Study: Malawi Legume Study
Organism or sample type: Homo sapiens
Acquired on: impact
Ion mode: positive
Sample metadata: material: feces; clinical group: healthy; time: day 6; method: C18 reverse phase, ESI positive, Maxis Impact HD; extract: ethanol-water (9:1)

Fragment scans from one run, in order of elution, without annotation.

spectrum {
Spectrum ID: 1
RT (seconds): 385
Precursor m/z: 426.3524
426.357 ... 999
85.027 ... 228
357.219 ... 140
424.326 ... 89
424.367 ... 64
144.101 ... 55
176.034 ... 52
367.260 ... 44
335.122 ... 42
172.064 ... 39
151.077 ... 38
390.920 ... 38
339.226 ... 35
297.205 ... 34
}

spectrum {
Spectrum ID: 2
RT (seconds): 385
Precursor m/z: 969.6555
969.662 ... 999
644.785 ... 81
502.294 ... 73
922.912 ... 71
965.738 ... 67
480.204 ... 65
516.183 ... 65
494.289 ... 62
507.275 ... 62
346.246 ... 60
184.073 ... 56
412.085 ... 56
695.819 ... 56
932.511 ... 54
}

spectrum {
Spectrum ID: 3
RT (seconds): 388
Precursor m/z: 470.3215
470.319 ... 999
327.289 ... 166
188.066 ... 142
450.780 ... 126
352.965 ... 110
468.388 ... 107
467.222 ... 99
156.072 ... 97
451.363 ... 97
315.026 ... 94
344.117 ... 91
468.348 ... 91
429.240 ... 86
130.159 ... 83
}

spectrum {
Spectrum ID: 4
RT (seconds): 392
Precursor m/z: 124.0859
124.086 ... 999
112.975 ... 49
84.044 ... 43
83.061 ... 37
}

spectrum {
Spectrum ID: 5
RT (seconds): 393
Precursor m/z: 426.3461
85.027 ... 999
424.343 ... 780
322.721 ... 466
220.927 ... 381
424.302 ... 371
337.172 ... 323
376.245 ... 295
288.923 ... 285
146.086 ... 276
305.295 ... 276
129.945 ... 266
144.112 ... 257
287.953 ... 257
316.022 ... 257
}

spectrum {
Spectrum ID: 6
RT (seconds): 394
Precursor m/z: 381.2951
381.294 ... 999
379.327 ... 128
87.093 ... 69
184.076 ... 66
109.063 ... 64
234.177 ... 64
259.043 ... 64
339.186 ... 64
118.086 ... 62
179.084 ... 62
80.947 ... 59
199.109 ... 59
252.223 ... 59
364.313 ... 59
}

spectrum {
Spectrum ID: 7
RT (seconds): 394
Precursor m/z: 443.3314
443.332 ... 999
356.220 ... 83
440.846 ... 79
401.161 ... 74
417.744 ... 74
298.258 ... 72
300.979 ... 72
441.316 ... 70
440.325 ... 61
101.066 ... 59
159.977 ... 55
216.066 ... 55
345.187 ... 55
419.759 ... 55
}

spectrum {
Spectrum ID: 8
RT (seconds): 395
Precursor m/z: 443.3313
443.333 ... 999
300.262 ... 76
421.292 ... 72
182.062 ... 65
311.262 ... 65
84.079 ... 63
259.107 ... 63
384.152 ... 60
165.055 ... 58
159.008 ... 56
182.081 ... 56
124.046 ... 54
156.076 ... 51
171.104 ... 51
}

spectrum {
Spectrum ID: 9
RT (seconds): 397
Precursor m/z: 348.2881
121.064 ... 999
348.285 ... 682
138.090 ... 423
122.066 ... 48
336.765 ... 30
225.154 ... 29
151.099 ... 27
97.083 ... 26
196.054 ... 23
145.018 ... 22
281.164 ... 21
327.747 ... 21
}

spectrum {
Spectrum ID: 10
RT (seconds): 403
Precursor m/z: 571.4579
371.224 ... 999
133.087 ... 402
313.279 ... 352
89.058 ... 302
327.206 ... 283
569.257 ... 258
367.758 ... 251
354.118 ... 239
553.433 ... 239
371.168 ... 226
252.079 ... 207
355.211 ... 201
279.815 ... 195
402.143 ... 195
}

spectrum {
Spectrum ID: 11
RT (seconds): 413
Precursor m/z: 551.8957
389.260 ... 999
348.173 ... 904
244.161 ... 833
311.005 ... 737
186.124 ... 714
273.195 ... 714
102.053 ... 690
157.104 ... 690
509.407 ... 690
525.971 ... 690
337.709 ... 642
475.210 ... 618
117.088 ... 595
182.050 ... 595
}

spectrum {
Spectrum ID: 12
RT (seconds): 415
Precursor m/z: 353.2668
353.264 ... 999
331.303 ... 183
244.127 ... 110
303.184 ... 105
350.990 ... 90
123.020 ... 78
265.277 ... 73
275.278 ... 73
296.295 ... 71
339.314 ... 63
345.138 ... 63
95.017 ... 61
129.102 ... 61
332.303 ... 61
}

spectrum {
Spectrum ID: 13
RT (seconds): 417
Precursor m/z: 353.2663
353.268 ... 999
331.309 ... 232
198.040 ... 169
233.144 ... 169
335.207 ... 106
150.100 ... 103
264.161 ... 93
304.015 ... 93
320.196 ... 93
349.307 ... 93
151.027 ... 86
338.345 ... 83
147.079 ... 80
333.303 ... 80
}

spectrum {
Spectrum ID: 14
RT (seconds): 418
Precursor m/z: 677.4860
677.483 ... 999
184.078 ... 109
311.188 ... 72
337.099 ... 72
345.250 ... 70
252.892 ... 67
392.248 ... 67
639.241 ... 67
674.461 ... 67
538.447 ... 64
113.059 ... 58
398.280 ... 58
528.290 ... 58
674.496 ... 56
}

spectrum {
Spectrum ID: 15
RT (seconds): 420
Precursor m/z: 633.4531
633.454 ... 999
611.799 ... 77
631.349 ... 71
373.219 ... 69
201.162 ... 66
616.280 ... 66
631.146 ... 62
591.011 ... 58
563.132 ... 55
419.225 ... 53
188.088 ... 51
225.039 ... 51
435.210 ... 51
321.243 ... 49
}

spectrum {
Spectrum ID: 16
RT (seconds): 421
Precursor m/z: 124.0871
124.086 ... 999
113.964 ... 29
}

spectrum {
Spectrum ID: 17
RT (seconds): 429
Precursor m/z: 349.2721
349.271 ... 999
243.136 ... 39
347.274 ... 38
331.954 ... 35
325.152 ... 32
245.081 ... 31
179.143 ... 30
347.322 ... 30
314.101 ... 26
132.988 ... 25
179.085 ... 25
274.105 ... 25
262.048 ... 23
298.275 ... 21
}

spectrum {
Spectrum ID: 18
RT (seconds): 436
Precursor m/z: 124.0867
124.087 ... 999
101.949 ... 39
}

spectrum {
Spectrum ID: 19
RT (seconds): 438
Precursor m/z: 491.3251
491.321 ... 999
353.305 ... 155
445.256 ... 110
205.104 ... 106
489.353 ... 106
422.981 ... 103
446.296 ... 93
322.347 ... 89
432.253 ... 86
488.318 ... 86
216.921 ... 76
237.228 ... 76
372.053 ... 76
123.116 ... 72
}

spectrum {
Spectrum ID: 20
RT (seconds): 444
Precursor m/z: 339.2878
339.286 ... 999
337.106 ... 342
337.265 ... 48
321.315 ... 28
145.121 ... 24
95.084 ... 21
270.974 ... 20
223.124 ... 18
209.189 ... 16
161.132 ... 15
217.189 ... 15
293.027 ... 15
295.226 ... 15
97.931 ... 14
}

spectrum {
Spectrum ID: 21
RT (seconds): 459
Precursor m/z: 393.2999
393.297 ... 999
184.074 ... 85
132.079 ... 81
196.875 ... 81
391.273 ... 74
86.098 ... 72
391.324 ... 72
135.117 ... 67
157.073 ... 67
353.239 ... 67
305.253 ... 65
240.185 ... 62
391.214 ... 62
86.089 ... 58
}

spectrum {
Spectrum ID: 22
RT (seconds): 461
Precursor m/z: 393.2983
393.297 ... 999
391.323 ... 100
184.075 ... 38
319.235 ... 36
233.089 ... 34
273.271 ... 32
169.040 ... 29
122.028 ... 28
391.394 ... 28
253.270 ... 26
297.322 ... 26
221.096 ... 25
89.059 ... 24
309.205 ... 24
}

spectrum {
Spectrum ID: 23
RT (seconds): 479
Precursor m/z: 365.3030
365.305 ... 999
320.874 ... 68
147.010 ... 66
231.051 ... 59
303.232 ... 59
231.968 ... 57
363.338 ... 57
253.098 ... 55
285.204 ... 55
336.882 ... 52
184.076 ... 50
305.089 ... 50
184.885 ... 48
190.091 ... 48
}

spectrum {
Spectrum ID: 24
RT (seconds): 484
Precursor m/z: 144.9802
121.966 ... 999
144.979 ... 394
131.963 ... 169
123.947 ... 81
117.961 ... 68
133.962 ... 52
}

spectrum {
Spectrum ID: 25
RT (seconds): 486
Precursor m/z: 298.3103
298.307 ... 999
137.098 ... 81
257.247 ... 77
184.862 ... 67
81.065 ... 56
255.296 ... 56
184.892 ... 50
214.111 ... 50
225.113 ... 50
120.078 ... 44
192.912 ... 44
282.822 ... 44
182.893 ... 40
185.888 ... 40
}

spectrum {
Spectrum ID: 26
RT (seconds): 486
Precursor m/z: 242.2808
242.282 ... 999
184.892 ... 158
85.081 ... 96
207.137 ... 89
157.007 ... 82
159.161 ... 73
}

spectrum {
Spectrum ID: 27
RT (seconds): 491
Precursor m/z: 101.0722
101.071 ... 999
98.009 ... 200
83.085 ... 157
98.126 ... 69
}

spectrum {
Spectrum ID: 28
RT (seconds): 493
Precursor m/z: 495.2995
495.303 ... 999
184.900 ... 90
423.298 ... 52
320.807 ... 49
330.811 ... 48
201.154 ... 45
380.724 ... 38
184.075 ... 36
307.832 ... 36
319.065 ... 36
352.980 ... 36
122.040 ... 35
346.798 ... 35
493.254 ... 35
}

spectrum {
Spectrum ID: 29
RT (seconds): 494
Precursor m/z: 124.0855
124.086 ... 999
84.044 ... 23
115.966 ... 21
83.060 ... 16
}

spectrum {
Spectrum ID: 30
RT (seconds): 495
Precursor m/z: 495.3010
495.299 ... 999
184.072 ... 69
264.925 ... 69
446.845 ... 59
158.972 ... 55
442.783 ... 55
493.235 ... 55
87.044 ... 48
141.977 ... 48
282.872 ... 44
284.822 ... 44
457.266 ... 42
467.146 ... 42
492.322 ... 42
}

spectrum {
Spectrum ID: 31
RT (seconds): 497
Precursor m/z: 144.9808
121.966 ... 999
144.982 ... 245
104.045 ... 158
118.968 ... 55
131.962 ... 38
}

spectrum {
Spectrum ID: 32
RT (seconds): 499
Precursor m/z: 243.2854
243.289 ... 999
184.885 ... 441
85.098 ... 311
90.975 ... 136
183.087 ... 136
216.122 ... 136
}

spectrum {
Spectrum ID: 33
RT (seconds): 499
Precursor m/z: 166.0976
124.088 ... 999
166.099 ... 949
125.085 ... 156
120.080 ... 129
148.086 ... 124
107.059 ... 63
84.044 ... 55
149.073 ... 55
123.079 ... 45
}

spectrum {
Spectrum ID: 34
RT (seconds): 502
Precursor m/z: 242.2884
242.285 ... 999
184.887 ... 106
161.090 ... 61
106.065 ... 41
233.929 ... 41
}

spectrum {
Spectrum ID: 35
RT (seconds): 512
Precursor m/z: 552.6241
550.629 ... 999
298.345 ... 56
299.351 ... 46
299.301 ... 31
216.903 ... 30
535.509 ... 27
550.883 ... 26
190.902 ... 26
296.257 ... 25
342.773 ... 22
302.702 ... 21
}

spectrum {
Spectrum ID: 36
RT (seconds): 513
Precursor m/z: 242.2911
90.980 ... 999
167.142 ... 916
156.993 ... 833
226.187 ... 833
239.848 ... 666
}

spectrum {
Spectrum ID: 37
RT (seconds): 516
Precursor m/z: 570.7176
570.718 ... 999
568.565 ... 425
300.288 ... 172
282.278 ... 124
495.710 ... 97
247.830 ... 87
527.241 ... 82
215.147 ... 80
163.992 ... 75
318.870 ... 75
532.350 ... 75
268.960 ... 72
344.947 ... 72
441.211 ... 72
}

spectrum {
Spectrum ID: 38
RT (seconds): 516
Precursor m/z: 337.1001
251.229 ... 999
289.860 ... 999
97.055 ... 799
142.123 ... 514
256.128 ... 514
}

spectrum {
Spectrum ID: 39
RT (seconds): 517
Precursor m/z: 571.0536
571.048 ... 999
568.570 ... 227
200.949 ... 165
440.413 ... 143
300.285 ... 132
545.373 ... 112
568.484 ... 112
267.182 ... 104
406.306 ... 98
344.785 ... 90
101.090 ... 84
162.906 ... 84
334.816 ... 84
402.724 ... 84
}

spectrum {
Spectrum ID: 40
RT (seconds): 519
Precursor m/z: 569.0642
282.278 ... 999
186.123 ... 704
158.964 ... 522
310.313 ... 500
312.330 ... 488
101.100 ... 397
566.564 ... 397
343.099 ... 386
284.812 ... 375
81.032 ... 352
133.076 ... 340
160.969 ... 340
396.809 ... 340
400.717 ... 340
}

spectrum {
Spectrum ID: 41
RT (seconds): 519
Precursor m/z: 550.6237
550.629 ... 999
298.349 ... 117
117.091 ... 51
175.134 ... 32
526.040 ... 29
87.045 ... 25
299.346 ... 24
229.144 ... 23
296.330 ... 20
548.473 ... 20
184.890 ... 20
461.256 ... 19
226.949 ... 18
427.324 ... 17
}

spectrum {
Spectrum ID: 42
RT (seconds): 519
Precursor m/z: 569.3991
284.813 ... 999
186.125 ... 488
176.137 ... 465
458.317 ... 454
184.890 ... 443
352.796 ... 431
107.969 ... 397
158.965 ... 397
81.031 ... 386
505.950 ... 386
282.279 ... 375
283.282 ... 375
264.267 ... 352
140.066 ... 340
}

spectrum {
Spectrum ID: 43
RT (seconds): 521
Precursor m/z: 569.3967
566.569 ... 999
244.167 ... 968
352.802 ... 722
567.543 ... 645
549.330 ... 584
117.092 ... 569
310.310 ... 553
197.106 ... 522
282.273 ... 492
487.313 ... 492
389.025 ... 476
446.724 ... 476
454.531 ... 461
498.807 ... 461
}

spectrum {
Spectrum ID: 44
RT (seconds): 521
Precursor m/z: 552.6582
550.629 ... 999
550.585 ... 106
298.343 ... 71
296.255 ... 30
108.089 ... 28
550.470 ... 28
263.241 ... 26
410.991 ... 24
283.293 ... 23
296.323 ... 22
348.804 ... 21
}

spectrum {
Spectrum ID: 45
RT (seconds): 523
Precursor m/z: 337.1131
263.161 ... 999
335.214 ... 891
97.065 ... 630
169.038 ... 543
253.115 ... 543
280.901 ... 521
295.165 ... 521
296.163 ... 500
163.075 ... 456
257.108 ... 456
177.111 ... 434
254.139 ... 391
186.896 ... 369
278.140 ... 369
}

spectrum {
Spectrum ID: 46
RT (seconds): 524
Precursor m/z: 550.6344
550.630 ... 999
298.347 ... 115
502.404 ... 30
217.017 ... 28
547.347 ... 28
296.302 ... 27
419.842 ... 25
245.897 ... 21
343.894 ... 21
203.116 ... 20
299.342 ... 19
112.087 ... 18
282.273 ... 18
285.819 ... 18
}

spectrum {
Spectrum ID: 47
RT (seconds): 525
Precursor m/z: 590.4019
590.401 ... 999
587.545 ... 729
588.552 ... 314
301.151 ... 127
305.873 ... 127
263.993 ... 117
588.900 ... 110
184.891 ... 105
284.817 ... 102
117.094 ... 100
81.029 ... 93
363.911 ... 90
577.341 ... 88
190.021 ... 80
}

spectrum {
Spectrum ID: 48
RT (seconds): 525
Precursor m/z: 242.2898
184.890 ... 999
158.060 ... 851
203.065 ... 851
162.103 ... 740
85.100 ... 703
}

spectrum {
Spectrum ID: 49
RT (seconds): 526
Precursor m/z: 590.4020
587.548 ... 999
590.398 ... 750
588.551 ... 420
184.890 ... 174
264.269 ... 130
576.567 ... 92
565.383 ... 74
588.476 ... 68
380.932 ... 62
384.739 ... 62
157.103 ... 60
585.184 ... 60
582.398 ... 57
324.123 ... 54
}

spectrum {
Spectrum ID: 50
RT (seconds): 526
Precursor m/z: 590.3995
590.403 ... 999
587.547 ... 786
588.557 ... 405
264.272 ... 157
99.080 ... 66
588.378 ... 66
471.957 ... 64
236.239 ... 61
576.562 ... 61
301.148 ... 60
588.466 ... 59
183.066 ... 56
186.085 ... 54
352.795 ... 54
}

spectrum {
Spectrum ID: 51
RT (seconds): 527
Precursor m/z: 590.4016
590.403 ... 999
587.553 ... 694
588.552 ... 490
576.566 ... 143
81.029 ... 95
264.265 ... 77
267.183 ... 68
588.416 ... 65
184.893 ... 60
258.891 ... 54
117.094 ... 49
587.464 ... 44
543.838 ... 41
282.276 ... 39
}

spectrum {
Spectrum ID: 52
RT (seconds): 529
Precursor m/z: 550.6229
550.629 ... 999
298.349 ... 61
194.939 ... 26
280.276 ... 19
195.970 ... 18
296.963 ... 18
437.976 ... 18
287.685 ... 17
465.238 ... 17
87.043 ... 17
383.138 ... 17
226.259 ... 16
547.422 ... 16
288.114 ... 14
}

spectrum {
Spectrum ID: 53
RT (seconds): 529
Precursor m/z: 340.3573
340.358 ... 999
338.113 ... 153
80.946 ... 108
212.102 ... 102
338.348 ... 92
168.865 ... 67
211.099 ... 67
242.241 ... 67
209.078 ... 64
123.040 ... 54
}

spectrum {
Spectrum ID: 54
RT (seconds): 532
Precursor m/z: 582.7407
117.088 ... 999
244.164 ... 783
184.888 ... 628
175.133 ... 618
81.030 ... 597
248.864 ... 597
80.946 ... 566
299.133 ... 515
107.971 ... 494
409.266 ... 422
467.333 ... 391
534.090 ... 391
227.963 ... 371
342.231 ... 360
}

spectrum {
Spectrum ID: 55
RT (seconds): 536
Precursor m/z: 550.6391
298.345 ... 999
216.926 ... 344
296.339 ... 252
163.153 ... 247
446.702 ... 247
232.133 ... 231
262.252 ... 226
207.107 ... 210
247.252 ... 210
544.318 ... 199
133.091 ... 193
284.811 ... 183
547.425 ... 183
212.035 ... 177
}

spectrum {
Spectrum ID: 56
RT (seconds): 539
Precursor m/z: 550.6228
550.629 ... 999
298.342 ... 80
299.349 ... 28
296.329 ... 26
530.348 ... 23
548.627 ... 22
536.927 ... 21
345.726 ... 19
358.050 ... 19
316.152 ... 19
113.123 ... 15
191.897 ... 15
203.075 ... 15
271.224 ... 15
}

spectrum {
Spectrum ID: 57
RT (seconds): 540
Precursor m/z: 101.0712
101.070 ... 999
100.110 ... 161
100.074 ... 88
100.889 ... 29
}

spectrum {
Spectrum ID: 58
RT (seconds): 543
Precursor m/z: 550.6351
550.631 ... 999
298.345 ... 71
158.968 ... 27
522.455 ... 22
216.927 ... 21
251.117 ... 21
325.148 ... 19
272.220 ... 18
296.339 ... 18
140.066 ... 18
229.118 ... 17
262.263 ... 17
270.977 ... 17
501.811 ... 17
}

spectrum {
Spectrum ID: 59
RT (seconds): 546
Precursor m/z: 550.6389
298.348 ... 999
299.375 ... 167
534.475 ... 144
537.504 ... 127
125.980 ... 112
534.403 ... 95
513.492 ... 89
355.153 ... 84
530.342 ... 84
547.014 ... 84
199.140 ... 81
211.044 ... 81
299.350 ... 81
165.090 ... 78
}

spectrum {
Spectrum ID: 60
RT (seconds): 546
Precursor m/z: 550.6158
298.346 ... 999
216.920 ... 246
264.275 ... 131
516.239 ... 112
547.365 ... 112
548.877 ... 112
519.780 ... 105
455.470 ... 102
501.325 ... 102
537.477 ... 99
82.943 ... 93
189.136 ... 86
342.970 ... 86
384.048 ... 86
}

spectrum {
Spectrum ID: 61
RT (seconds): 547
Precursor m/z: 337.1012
337.103 ... 999
169.035 ... 112
104.999 ... 40
251.107 ... 35
252.120 ... 35
335.230 ... 34
247.204 ... 33
184.878 ... 29
205.074 ... 28
173.086 ... 27
167.922 ... 26
234.108 ... 26
212.204 ... 24
279.114 ... 24
}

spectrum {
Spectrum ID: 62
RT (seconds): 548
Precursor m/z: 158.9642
90.977 ... 999
158.966 ... 92
135.975 ... 70
143.073 ... 47
119.969 ... 35
}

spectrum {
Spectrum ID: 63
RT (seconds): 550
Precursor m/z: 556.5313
556.537 ... 999
538.523 ... 613
553.847 ... 284
539.517 ... 272
352.799 ... 185
554.367 ... 164
270.282 ... 156
226.952 ... 145
288.289 ... 141
554.867 ... 128
218.922 ... 112
252.271 ... 106
553.638 ... 99
268.261 ... 85
}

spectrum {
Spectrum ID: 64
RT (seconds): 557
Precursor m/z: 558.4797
556.527 ... 999
333.270 ... 922
90.979 ... 688
520.509 ... 675
158.963 ... 662
184.888 ... 610
266.283 ... 597
538.534 ... 571
226.953 ... 558
515.322 ... 532
540.523 ... 532
284.265 ... 506
311.297 ... 506
555.703 ... 493
}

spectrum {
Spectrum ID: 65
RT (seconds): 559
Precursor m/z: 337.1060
337.104 ... 999
169.032 ... 137
190.900 ... 58
268.122 ... 41
319.175 ... 41
154.127 ... 39
135.121 ... 35
196.853 ... 34
80.947 ... 32
268.982 ... 32
132.983 ... 31
277.141 ... 29
312.884 ... 29
319.255 ... 29
}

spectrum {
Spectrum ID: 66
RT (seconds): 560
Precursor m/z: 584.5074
582.366 ... 999
584.506 ... 714
283.264 ... 462
311.300 ... 434
582.912 ... 360
219.212 ... 297
414.939 ... 268
345.234 ... 217
101.075 ... 205
226.957 ... 205
418.981 ... 205
191.166 ... 200
265.254 ... 200
248.868 ... 194
}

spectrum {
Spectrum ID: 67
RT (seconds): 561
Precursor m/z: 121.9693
121.966 ... 999
105.042 ... 51
}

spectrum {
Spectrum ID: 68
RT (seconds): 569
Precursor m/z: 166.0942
166.097 ... 999
124.086 ... 854
125.078 ... 86
120.080 ... 77
84.045 ... 74
125.065 ... 64
148.088 ... 61
124.153 ... 57
125.097 ... 42
123.079 ... 37
84.030 ... 35
131.969 ... 35
133.953 ... 32
}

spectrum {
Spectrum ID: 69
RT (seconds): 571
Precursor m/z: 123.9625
123.964 ... 999
83.060 ... 439
99.961 ... 172
83.075 ... 159
105.015 ... 138
107.062 ... 116
}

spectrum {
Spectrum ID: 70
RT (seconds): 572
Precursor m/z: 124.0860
124.087 ... 999
83.061 ... 16
}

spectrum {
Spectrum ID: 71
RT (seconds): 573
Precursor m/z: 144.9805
121.965 ... 999
144.981 ... 335
131.963 ... 136
123.965 ... 38
}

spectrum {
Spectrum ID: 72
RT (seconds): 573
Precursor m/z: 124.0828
124.086 ... 999
83.061 ... 18
84.063 ... 5
}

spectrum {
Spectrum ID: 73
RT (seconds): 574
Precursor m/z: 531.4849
531.487 ... 999
226.950 ... 637
90.978 ... 170
158.963 ... 163
294.930 ... 38
399.033 ... 36
325.122 ... 33
494.069 ... 33
190.021 ... 28
492.999 ... 27
380.007 ... 26
529.365 ... 24
365.156 ... 24
218.897 ... 21
}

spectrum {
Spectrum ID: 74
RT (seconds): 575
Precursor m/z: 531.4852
531.487 ... 999
226.951 ... 232
158.964 ... 64
90.977 ... 51
529.380 ... 27
184.890 ... 23
192.909 ... 21
228.956 ... 19
366.400 ... 19
529.464 ... 18
190.893 ... 16
499.149 ... 16
529.336 ... 14
213.984 ... 14
}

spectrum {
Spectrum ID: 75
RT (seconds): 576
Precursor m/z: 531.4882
531.487 ... 999
226.951 ... 248
90.977 ... 168
158.965 ... 141
169.040 ... 33
228.959 ... 28
529.518 ... 27
216.932 ... 25
294.955 ... 25
529.404 ... 25
226.887 ... 25
161.141 ... 22
486.950 ... 22
227.032 ... 22
}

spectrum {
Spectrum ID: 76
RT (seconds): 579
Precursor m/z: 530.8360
226.952 ... 999
158.965 ... 194
227.949 ... 92
90.977 ... 83
362.925 ... 83
294.937 ... 68
436.909 ... 62
233.034 ... 60
140.042 ... 57
147.015 ... 57
293.803 ... 52
208.903 ... 49
296.865 ... 47
236.967 ... 45
}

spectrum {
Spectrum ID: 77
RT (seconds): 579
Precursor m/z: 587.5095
587.503 ... 999
158.963 ... 100
331.260 ... 99
216.922 ... 79
296.906 ... 68
566.572 ... 68
584.463 ... 60
80.949 ... 59
217.041 ... 57
352.801 ... 54
298.814 ... 52
151.010 ... 51
381.157 ... 48
213.988 ... 46
}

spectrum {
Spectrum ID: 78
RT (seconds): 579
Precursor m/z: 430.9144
226.950 ... 999
158.963 ... 426
165.092 ... 246
90.977 ... 244
429.275 ... 195
429.373 ... 168
237.025 ... 93
362.926 ... 93
228.952 ... 80
416.242 ... 76
428.303 ... 73
105.069 ... 66
208.895 ... 66
318.929 ... 66
}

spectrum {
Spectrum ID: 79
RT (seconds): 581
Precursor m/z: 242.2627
175.957 ... 999
133.975 ... 555
214.101 ... 537
106.944 ... 518
193.975 ... 500
107.966 ... 444
150.117 ... 444
151.989 ... 407
175.027 ... 370
172.983 ... 351
179.981 ... 333
196.974 ... 314
}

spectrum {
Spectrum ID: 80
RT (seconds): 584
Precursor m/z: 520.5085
264.267 ... 999
520.516 ... 864
265.270 ... 248
252.268 ... 234
282.281 ... 164
517.333 ... 104
518.334 ... 77
503.426 ... 74
490.497 ... 63
518.438 ... 58
226.956 ... 56
188.149 ... 51
209.904 ... 51
82.945 ... 50
}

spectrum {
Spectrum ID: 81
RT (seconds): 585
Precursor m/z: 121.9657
121.967 ... 999
107.072 ... 117
115.628 ... 86
109.512 ... 68
76.303 ... 52
}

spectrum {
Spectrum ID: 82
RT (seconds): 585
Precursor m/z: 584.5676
584.560 ... 999
582.370 ... 366
566.547 ... 362
582.852 ... 348
582.499 ... 199
280.301 ... 177
582.330 ... 166
316.323 ... 159
195.105 ... 152
381.325 ... 134
182.879 ... 119
298.311 ... 119
449.287 ... 116
120.983 ... 105
}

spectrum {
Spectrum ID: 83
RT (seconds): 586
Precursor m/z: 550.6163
298.347 ... 999
548.449 ... 231
548.346 ... 207
548.635 ... 184
422.871 ... 174
521.888 ... 160
436.936 ... 151
353.900 ... 146
279.006 ... 141
281.291 ... 137
476.772 ... 137
279.135 ... 132
243.925 ... 127
404.461 ... 127
}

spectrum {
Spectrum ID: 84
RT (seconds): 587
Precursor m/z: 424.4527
424.452 ... 999
90.978 ... 386
200.204 ... 136
123.042 ... 118
190.902 ... 109
287.001 ... 100
408.389 ... 100
218.905 ... 97
376.962 ... 85
148.011 ... 78
138.131 ... 75
149.993 ... 75
219.954 ... 75
231.095 ... 75
}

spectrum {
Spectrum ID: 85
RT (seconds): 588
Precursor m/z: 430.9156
226.950 ... 999
158.967 ... 144
428.305 ... 131
429.280 ... 124
90.970 ... 112
227.955 ... 107
228.961 ... 89
80.946 ... 82
192.109 ... 79
119.007 ... 77
255.122 ... 74
83.087 ... 72
234.021 ... 72
169.041 ... 69
}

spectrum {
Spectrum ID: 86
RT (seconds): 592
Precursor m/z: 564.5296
264.268 ... 999
546.528 ... 604
158.964 ... 461
226.950 ... 391
547.531 ... 339
282.280 ... 280
561.337 ... 240
362.927 ... 223
90.976 ... 218
265.272 ... 218
562.335 ... 198
294.939 ... 146
252.267 ... 139
283.284 ... 106
}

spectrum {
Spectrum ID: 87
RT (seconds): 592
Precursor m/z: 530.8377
226.952 ... 999
158.964 ... 366
90.979 ... 98
271.939 ... 76
263.959 ... 70
216.923 ... 64
528.855 ... 62
223.109 ... 60
306.962 ... 60
173.990 ... 56
443.052 ... 56
506.979 ... 56
97.102 ... 54
428.274 ... 54
}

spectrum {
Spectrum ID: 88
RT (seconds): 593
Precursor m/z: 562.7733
226.952 ... 999
559.526 ... 856
560.522 ... 837
158.965 ... 772
90.975 ... 444
546.527 ... 444
559.373 ... 413
326.883 ... 366
264.268 ... 312
310.312 ... 231
258.012 ... 204
282.274 ... 201
547.525 ... 193
528.518 ... 181
}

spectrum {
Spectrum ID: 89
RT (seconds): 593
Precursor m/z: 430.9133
226.955 ... 999
90.977 ... 590
158.965 ... 309
429.281 ... 132
401.223 ... 94
85.998 ... 83
210.922 ... 78
428.258 ... 74
197.083 ... 72
295.889 ... 72
233.021 ... 69
165.895 ... 63
362.938 ... 63
331.070 ... 58
}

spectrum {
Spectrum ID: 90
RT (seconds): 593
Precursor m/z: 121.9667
121.965 ... 999
122.097 ... 786
122.063 ... 98
121.100 ... 66
}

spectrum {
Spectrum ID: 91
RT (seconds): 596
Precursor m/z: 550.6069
298.345 ... 999
296.334 ... 617
216.921 ... 513
253.980 ... 296
265.915 ... 287
534.537 ... 287
148.983 ... 278
491.308 ... 278
256.896 ... 269
90.979 ... 261
254.979 ... 261
268.259 ... 252
338.118 ... 252
413.940 ... 252
}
